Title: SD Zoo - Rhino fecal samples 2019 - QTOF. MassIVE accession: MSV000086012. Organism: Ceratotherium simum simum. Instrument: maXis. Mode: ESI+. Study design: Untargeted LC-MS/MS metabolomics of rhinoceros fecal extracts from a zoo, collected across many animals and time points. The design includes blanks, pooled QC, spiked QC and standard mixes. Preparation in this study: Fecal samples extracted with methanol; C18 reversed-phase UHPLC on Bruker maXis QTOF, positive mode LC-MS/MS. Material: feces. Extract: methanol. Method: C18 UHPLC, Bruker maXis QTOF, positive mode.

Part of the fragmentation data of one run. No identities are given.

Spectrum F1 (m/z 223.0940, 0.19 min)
100.975 8
108.963 22
109.966 12
116.989 8
117.990 6
126.973 43
127.975 12
128.971 6
135.000 15
138.974 9
141.041 5
144.985 24
146.982 7
153.010 12
154.970 6
162.995 100
163.995 44
164.992 26
172.980 10
173.980 8
181.006 6
182.963 18
190.990 32
191.991 17
192.985 8
200.973 16
218.983 30
220.981 14

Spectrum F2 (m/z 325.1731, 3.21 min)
91.059 3
96.085 5
97.066 3
124.077 10
136.077 48
137.095 4
157.103 3
164.071 100
165.074 7
166.080 3
177.053 3
182.080 10
195.138 4
197.059 4
197.139 4
227.966 3
267.126 4
282.246 7

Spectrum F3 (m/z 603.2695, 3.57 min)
86.098 1
123.043 2
197.079 2
209.051 1
227.060 27
228.062 3
229.061 2
237.111 2
245.070 42
246.074 5
247.072 1
251.129 2
263.082 67
264.084 7
265.084 2
267.062 2
281.095 5
287.126 1
325.151 1
340.130 1
355.081 1
373.061 1
401.169 2
415.164 100
416.168 16
417.163 4
419.166 9
433.173 6

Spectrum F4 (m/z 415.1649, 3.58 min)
120.081 4
153.024 7
171.035 8
189.044 5
197.077 9
209.047 22
209.076 5
211.121 4
215.185 5
225.110 4
227.059 65
227.118 4
228.064 6
229.058 4
245.070 100
246.073 11
255.120 4
259.169 4
263.081 73
264.089 8
265.093 4
287.165 11
288.166 3
333.176 8
362.166 4
397.247 3
413.257 4
415.161 5

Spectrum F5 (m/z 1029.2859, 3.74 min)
354.100 3
359.071 4
367.109 3
369.064 25
370.071 4
373.066 4
375.083 7
383.173 4
387.077 90
388.078 15
389.086 6
699.174 100
699.288 3
700.181 38
701.172 12
702.183 5

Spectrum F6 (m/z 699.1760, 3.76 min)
195.080 4
209.078 4
311.128 5
323.156 4
325.078 12
326.079 4
343.088 12
348.173 7
350.197 4
351.173 4
353.103 22
354.106 8
361.097 5
365.164 4
366.191 8
367.209 100
368.211 18
369.062 35
369.152 4
369.204 7
370.066 9
383.172 5
383.199 6
385.207 5
387.075 99
388.081 25
389.080 4
699.175 9

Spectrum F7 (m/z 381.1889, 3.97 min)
120.081 14
124.084 17
147.045 100
179.068 16
181.087 18
209.078 21
235.145 17
277.095 22
365.264 28
379.236 15
381.190 64

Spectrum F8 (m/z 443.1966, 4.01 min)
109.101 5
112.078 4
121.102 5
123.047 4
133.063 4
145.029 6
160.097 7
167.039 4
171.036 4
177.056 14
203.061 6
209.081 5
211.071 3
223.066 6
229.077 3
241.076 50
242.077 9
251.120 4
259.086 92
260.089 11
266.175 5
277.097 100
278.099 11
295.110 5
302.191 8
440.297 4
441.242 4
443.195 13

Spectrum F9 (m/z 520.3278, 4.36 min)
93.070 3
137.059 4
151.083 4
157.017 5
214.085 3
217.121 3
250.180 3
252.093 3
269.139 6
280.158 3
366.242 4
385.265 4
402.257 4
420.276 4
502.318 4
517.282 4
518.260 4
520.326 100

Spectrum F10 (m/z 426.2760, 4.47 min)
93.072 8
122.100 8
137.057 6
177.092 5
181.085 10
181.132 5
219.094 5
227.156 6
241.166 6
253.143 7
267.115 7
272.150 14
283.146 6
300.186 23
301.192 100
302.194 17
303.171 6
303.195 6
426.273 65

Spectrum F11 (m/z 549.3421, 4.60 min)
125.097 3
137.059 4
139.007 3
165.052 3
169.090 3
195.099 3
197.080 4
215.065 2
227.159 3
243.134 3
255.116 4
295.116 3
299.175 36
300.184 100
301.185 16
302.186 5
324.148 2
331.097 3
342.156 2
345.087 3
371.204 2
424.257 9
425.267 17
426.273 7
547.275 2
547.320 3
549.345 26

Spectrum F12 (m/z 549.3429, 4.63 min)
99.045 7
123.043 14
137.058 7
157.016 5
163.113 5
195.098 5
197.079 7
209.081 8
211.093 5
237.147 5
269.106 5
295.151 5
299.178 41
300.184 100
301.188 26
302.197 9
309.135 5
424.264 13
425.262 9
426.269 11
547.331 17
549.340 27

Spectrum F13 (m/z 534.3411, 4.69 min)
123.044 3
133.066 1
137.058 2
176.118 1
181.088 1
195.098 2
197.074 2
211.097 2
251.126 2
255.114 1
271.119 2
295.110 1
311.149 2
386.271 4
488.339 13
489.339 4
516.308 1
531.322 1
532.326 2
534.344 100

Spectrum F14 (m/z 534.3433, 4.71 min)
123.043 4
123.078 2
137.058 5
157.083 2
181.083 4
193.085 2
195.103 3
197.077 5
228.112 2
237.113 4
239.129 2
249.112 2
251.120 2
267.125 2
269.141 2
281.125 2
308.075 2
359.068 2
386.281 3
404.280 3
488.342 15
531.333 3
532.256 2
534.343 100

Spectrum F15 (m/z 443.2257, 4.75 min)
110.061 24
123.043 100
123.080 68
125.098 31
135.082 28
137.062 35
149.060 35
161.096 34
167.071 25
174.114 32
179.073 56
179.105 28
195.134 22
197.081 41
211.094 24
213.082 24
223.093 29
237.116 24
255.124 86
287.116 56
297.159 22
303.090 24
305.126 71
311.150 29
424.256 55
440.201 22
441.212 27
441.242 35

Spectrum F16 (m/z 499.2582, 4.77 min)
181.084 2
195.072 1
197.076 1
209.083 1
213.081 2
231.094 3
237.112 2
239.096 1
251.098 8
252.102 2
253.143 2
257.106 2
267.124 3
269.107 39
270.108 4
271.112 2
287.117 61
288.122 8
289.116 1
291.109 1
305.128 100
306.131 13
307.134 3
309.127 2
323.138 9
324.146 2
386.269 1
499.257 11

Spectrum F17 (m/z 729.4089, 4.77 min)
269.106 9
287.117 15
288.122 2
305.128 48
306.132 8
307.131 1
323.140 5
324.141 1
499.258 100
500.261 21
501.261 4
503.249 1
517.267 3

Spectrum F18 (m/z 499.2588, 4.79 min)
121.066 4
123.043 8
137.057 4
141.055 4
179.072 4
181.083 11
193.080 5
195.101 5
213.082 4
231.092 5
237.116 4
251.097 15
257.106 5
267.122 9
269.107 48
270.111 6
271.119 4
287.119 95
288.119 8
301.090 4
305.127 100
306.131 18
307.133 5
323.138 12
324.145 5
386.272 7
404.279 5
499.258 11

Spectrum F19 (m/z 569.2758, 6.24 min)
121.063 4
123.044 10
123.082 5
137.055 5
139.003 4
165.053 3
181.083 6
191.030 4
193.082 4
203.100 3
209.079 6
221.114 4
223.092 6
235.132 4
237.107 5
249.109 3
253.104 3
271.119 4
283.112 4
307.161 3
495.245 3
497.301 6
523.239 4
525.212 4
541.276 6
567.259 11
567.349 4
569.276 100

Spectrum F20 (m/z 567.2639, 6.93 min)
123.044 1
123.078 1
179.108 1
197.078 1
209.078 1
223.096 1
237.106 1
267.120 1
295.154 1
351.181 1
478.237 1
492.221 1
506.238 2
507.234 1
523.277 1
537.246 3
538.222 1
539.261 1
547.241 1
565.245 100
567.259 18

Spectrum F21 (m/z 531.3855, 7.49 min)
121.103 4
123.044 10
123.081 6
137.059 4
139.115 2
153.056 2
165.054 3
165.092 2
169.083 2
181.086 3
193.082 5
195.098 4
197.079 4
209.077 4
209.121 3
210.092 2
211.094 3
223.098 3
237.113 6
251.127 4
253.104 3
253.137 3
255.119 7
265.107 3
267.124 3
322.259 2
529.262 3
531.386 100

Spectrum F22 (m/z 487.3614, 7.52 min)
97.065 6
123.042 14
137.058 11
179.071 7
181.086 10
197.078 7
209.080 22
209.109 5
223.098 6
239.089 6
251.131 4
283.124 4
297.137 5
397.222 4
487.361 100

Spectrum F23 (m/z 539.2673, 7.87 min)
137.055 3
165.091 3
177.089 3
179.110 3
181.086 4
193.085 3
209.077 6
223.095 5
235.127 5
237.109 5
239.125 4
251.091 3
255.120 3
265.142 3
279.128 3
293.132 3
295.123 4
295.155 3
309.133 4
311.144 2
480.255 4
481.251 3
495.274 4
537.241 3
537.280 3
537.317 3
537.399 2
539.266 100

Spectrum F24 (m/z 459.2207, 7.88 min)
97.068 7
109.101 6
121.064 12
123.043 30
123.080 4
124.047 4
125.062 4
137.058 16
151.066 4
164.079 5
165.053 4
179.066 7
181.085 5
183.064 5
197.079 15
211.094 8
217.084 4
237.109 4
255.119 18
269.140 8
283.116 5
329.163 4
369.184 4
457.244 4
457.351 100

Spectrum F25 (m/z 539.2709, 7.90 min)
97.066 5
121.065 5
123.042 12
137.059 9
179.110 6
181.085 9
183.064 5
193.086 9
197.084 7
205.086 5
209.076 9
221.116 6
223.093 9
237.110 9
263.128 6
281.137 6
291.154 6
293.098 5
293.138 5
293.174 5
295.152 6
309.171 5
311.153 7
335.184 5
480.247 5
537.240 9
537.395 6
539.266 100

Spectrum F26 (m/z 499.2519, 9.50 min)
121.063 22
123.043 100
123.081 15
137.058 34
163.074 23
177.090 26
179.069 45
179.104 27
181.085 74
183.063 21
193.085 24
195.100 42
197.081 34
209.078 23
211.096 17
223.095 32
235.131 28
237.110 50
239.124 16
251.124 24
253.105 23
253.138 18
255.118 25
295.154 33
311.141 22
369.188 19
497.265 23
499.249 17

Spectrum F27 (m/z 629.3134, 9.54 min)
121.062 19
123.042 100
137.058 60
179.069 34
181.085 46
193.083 19
195.100 39
197.079 37
209.079 39
211.094 25
223.093 16
237.111 39
251.125 27
253.143 17
255.121 51
267.122 17
269.137 18
309.127 15
311.145 28
313.160 18
323.152 26
325.125 15
325.167 25
327.141 20
329.159 65
341.154 18
627.338 18
627.485 15

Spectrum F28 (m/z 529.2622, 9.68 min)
95.085 14
121.063 15
123.042 100
137.057 24
139.077 17
165.054 13
179.071 13
181.085 38
183.065 22
193.085 24
195.098 18
197.079 44
209.079 36
211.094 26
221.115 15
223.095 27
237.111 18
251.127 14
253.110 14
255.122 18
267.121 30
269.137 15
279.121 12
283.117 26
323.147 14
325.163 22
527.440 15
529.264 15

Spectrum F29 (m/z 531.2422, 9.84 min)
123.043 39
137.058 25
151.073 7
179.069 11
181.085 31
183.064 14
193.084 15
195.099 12
197.080 30
209.078 25
211.093 16
223.094 11
237.110 15
251.125 9
253.106 8
255.122 23
267.121 16
269.136 8
271.118 7
281.136 8
285.131 7
293.138 7
329.160 15
341.157 7
403.195 7
529.272 11
529.369 8
529.458 100

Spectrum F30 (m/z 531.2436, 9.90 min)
121.064 10
123.042 60
137.058 37
179.069 16
179.106 9
181.084 26
183.064 18
193.085 11
195.101 22
197.080 46
207.097 11
209.080 11
211.095 28
223.095 8
237.110 19
251.127 9
253.107 10
255.121 29
267.121 18
283.115 9
295.151 11
311.151 13
325.161 9
341.159 9
369.190 11
529.377 12
529.457 100
531.244 13

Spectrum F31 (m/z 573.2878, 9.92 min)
121.065 29
123.042 100
137.057 45
163.072 22
177.090 20
179.068 22
179.104 19
181.085 52
183.063 44
193.085 32
195.099 44
197.080 62
209.080 35
211.095 29
223.093 33
235.131 27
237.109 50
251.125 22
253.106 22
253.142 29
255.122 34
295.149 40
311.146 27
313.163 26
329.158 36
515.450 21
571.273 19
571.459 19

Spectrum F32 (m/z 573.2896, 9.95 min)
121.064 22
123.042 100
137.057 45
138.093 20
153.053 17
179.069 20
181.084 58
183.063 17
193.084 25
195.100 34
197.080 49
211.094 23
223.094 25
237.111 38
239.127 21
251.125 29
253.101 18
255.122 54
269.135 19
295.150 41
309.173 23
311.146 28
313.161 24
325.163 22
329.155 34
571.284 20
571.477 23
573.291 29

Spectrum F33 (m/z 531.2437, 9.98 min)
123.042 100
137.058 59
165.053 16
179.069 15
181.084 36
183.062 16
193.086 30
195.101 14
197.079 43
209.079 34
211.096 19
221.116 17
223.095 27
237.111 19
251.090 14
251.125 16
255.121 51
267.120 24
269.137 22
271.115 26
283.117 13
295.154 13
325.160 17
329.158 14
367.174 14
529.264 32
529.461 80
531.243 14

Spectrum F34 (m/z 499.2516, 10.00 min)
123.042 100
137.057 64
163.074 19
165.052 19
177.091 33
179.070 19
179.105 28
181.084 81
183.064 29
193.083 24
195.100 41
197.079 33
209.079 27
223.095 39
235.129 20
237.110 71
239.090 21
251.125 30
253.106 20
253.141 31
255.123 33
267.119 24
295.154 36
309.167 26
325.167 20
497.244 24
497.273 31
499.255 17

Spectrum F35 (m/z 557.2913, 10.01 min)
121.062 22
123.042 100
137.058 34
163.075 24
177.091 18
179.068 19
181.083 58
193.085 26
195.099 54
197.078 53
209.079 37
211.093 17
221.116 26
235.130 22
237.111 40
239.126 19
251.126 22
253.105 25
253.137 18
255.121 48
279.120 18
283.114 19
293.137 19
295.152 42
311.148 24
329.157 26
555.302 23
557.292 27

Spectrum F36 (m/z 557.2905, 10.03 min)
121.063 22
123.042 100
123.081 14
137.058 39
139.076 15
179.068 24
179.105 20
181.085 56
193.086 24
195.100 68
197.080 43
209.078 28
221.117 24
223.091 27
235.131 24
237.110 51
239.125 19
251.124 28
253.105 14
255.121 23
279.155 14
283.116 23
295.153 26
311.146 29
313.162 23
329.159 15
353.192 14
555.276 20

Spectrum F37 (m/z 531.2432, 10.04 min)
121.065 17
123.042 100
137.057 50
138.062 22
179.069 34
181.085 69
183.062 19
193.085 21
195.102 36
197.080 60
209.077 41
211.096 19
223.094 31
237.111 26
251.129 18
253.105 17
253.143 18
255.121 50
267.122 26
269.138 17
271.115 21
283.114 24
285.131 18
309.170 18
327.139 21
529.260 41
529.384 21
529.455 51

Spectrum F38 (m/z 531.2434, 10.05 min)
121.061 15
123.042 100
123.083 15
137.059 59
139.074 26
165.051 15
179.069 14
181.084 54
193.084 21
195.100 17
197.079 59
209.078 27
211.095 23
221.078 16
223.094 33
237.113 19
251.092 15
251.127 16
253.145 19
255.120 66
267.121 28
269.136 16
271.114 26
283.110 15
311.147 15
329.155 22
529.272 17
529.453 46

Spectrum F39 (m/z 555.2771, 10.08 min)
123.042 100
137.058 40
177.090 25
179.067 17
179.105 28
181.086 39
193.085 40
195.100 38
197.081 33
209.079 34
211.094 36
221.116 28
223.095 42
235.130 23
237.111 63
239.125 16
249.110 18
251.125 25
253.142 19
255.121 31
293.136 17
295.115 19
295.153 53
311.145 27
323.145 22
553.287 21
553.544 21
555.281 31

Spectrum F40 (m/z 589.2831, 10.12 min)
121.065 21
123.042 100
137.057 53
138.066 18
179.069 18
181.085 41
183.063 29
193.083 36
195.101 38
197.079 61
209.080 48
211.095 30
223.097 21
237.110 28
253.143 20
255.122 59
267.120 18
269.138 20
271.116 22
311.149 20
313.164 22
325.163 19
329.158 63
587.302 21
587.399 19
587.460 21
587.499 36
587.550 30

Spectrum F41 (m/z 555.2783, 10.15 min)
123.043 100
137.058 45
179.067 21
181.084 58
193.084 38
195.100 55
197.079 28
209.079 36
221.116 22
223.094 34
235.132 30
237.111 60
251.091 20
251.131 21
253.107 29
253.142 22
255.122 42
267.120 23
279.121 20
281.135 24
293.138 20
295.149 28
309.167 25
313.160 20
329.155 23
553.285 29
553.543 20
555.284 30

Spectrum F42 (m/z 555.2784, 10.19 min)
121.063 22
123.042 100
137.059 50
163.071 19
165.053 23
179.068 28
181.083 66
193.084 25
195.099 66
197.081 52
209.081 36
221.115 26
223.096 39
235.130 22
237.110 69
251.125 38
253.104 26
253.141 26
255.120 38
277.138 20
293.139 31
295.151 48
307.152 24
309.167 25
311.148 39
553.289 26
553.546 22
555.286 26

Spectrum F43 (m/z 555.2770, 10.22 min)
121.063 29
123.042 100
137.058 50
163.073 25
177.090 28
179.066 28
179.104 28
181.085 80
183.066 24
193.083 48
195.100 51
197.077 38
209.078 42
211.096 25
223.096 27
235.130 40
237.111 69
251.091 24
251.125 37
253.104 29
255.121 41
267.121 24
295.152 33
311.149 26
313.163 25
553.293 39
553.543 25
555.277 33

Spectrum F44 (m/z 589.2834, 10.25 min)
121.062 26
123.042 100
137.058 59
181.084 54
183.063 22
193.083 30
195.098 37
197.079 57
209.079 23
209.114 18
211.096 34
223.095 28
235.134 28
237.111 43
251.126 18
253.143 22
255.120 47
267.123 26
271.114 21
293.135 19
295.152 22
311.148 24
313.161 30
327.140 22
329.159 47
341.158 20
587.499 32
587.550 22

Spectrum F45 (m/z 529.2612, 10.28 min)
121.061 14
123.043 100
137.057 35
163.075 16
165.049 14
179.068 17
179.105 17
181.084 67
183.064 26
193.084 22
195.099 32
197.079 50
209.080 65
211.095 17
223.093 22
237.110 22
251.126 18
253.107 20
255.122 25
267.121 38
271.115 27
283.117 33
311.147 18
325.161 14
329.157 14
339.182 18
527.280 19
529.266 19

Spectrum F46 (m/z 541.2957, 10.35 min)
123.042 100
137.060 27
165.054 31
177.089 23
179.068 24
181.084 68
193.082 36
195.100 59
197.079 37
209.080 55
221.113 27
223.095 47
235.131 35
237.110 44
239.092 22
239.126 23
251.125 47
253.107 28
255.119 30
267.122 22
277.143 25
283.116 22
293.135 25
295.118 22
295.152 63
539.281 37
539.329 23
541.297 42

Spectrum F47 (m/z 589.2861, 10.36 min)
121.064 18
123.042 100
137.058 58
165.052 17
181.083 41
183.065 20
193.084 17
195.102 38
197.078 64
209.080 26
211.095 35
223.097 24
237.110 29
239.123 16
253.105 22
253.144 17
255.121 45
269.137 17
271.118 17
295.153 28
313.162 22
327.140 14
329.159 50
341.157 14
587.392 16
587.465 18
587.507 21
587.551 19

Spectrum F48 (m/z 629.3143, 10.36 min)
121.065 18
123.042 100
137.058 45
179.070 26
181.084 68
183.062 25
193.086 32
195.100 32
197.078 39
209.078 50
211.094 19
221.115 27
223.094 21
237.112 47
239.126 18
253.108 28
255.124 50
267.122 22
295.151 22
311.146 31
313.164 32
323.150 24
325.161 26
329.157 66
341.163 25
369.188 18
627.302 20
627.531 37

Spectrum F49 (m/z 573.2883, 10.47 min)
123.042 100
137.058 54
177.090 21
179.067 29
181.084 66
183.065 27
193.084 26
195.100 63
197.079 54
209.080 32
211.094 19
221.114 25
223.095 24
235.132 24
237.110 50
239.088 19
251.127 18
255.121 55
267.120 21
269.138 25
295.151 34
311.148 32
313.162 30
325.158 20
329.157 61
571.299 32
571.503 100
573.283 28

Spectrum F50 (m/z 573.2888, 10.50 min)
121.063 23
123.042 100
137.058 57
165.053 21
177.088 23
179.068 22
181.084 57
183.065 45
193.085 32
195.099 71
197.078 64
209.077 49
211.094 28
223.094 24
237.111 55
239.125 21
251.128 24
253.141 26
255.122 57
267.122 23
269.135 26
293.138 21
295.154 30
311.147 22
313.164 27
329.158 52
571.304 25
571.507 71

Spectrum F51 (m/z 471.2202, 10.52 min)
123.042 100
137.059 33
163.070 13
165.052 15
177.090 20
179.069 17
181.084 53
183.066 17
193.082 28
197.081 29
207.101 33
209.079 69
211.094 19
221.114 18
223.097 21
235.132 13
237.111 43
251.090 18
251.127 26
253.142 16
255.119 25
267.121 30
281.139 28
341.153 16
469.237 22
469.277 14
469.312 18
471.214 21
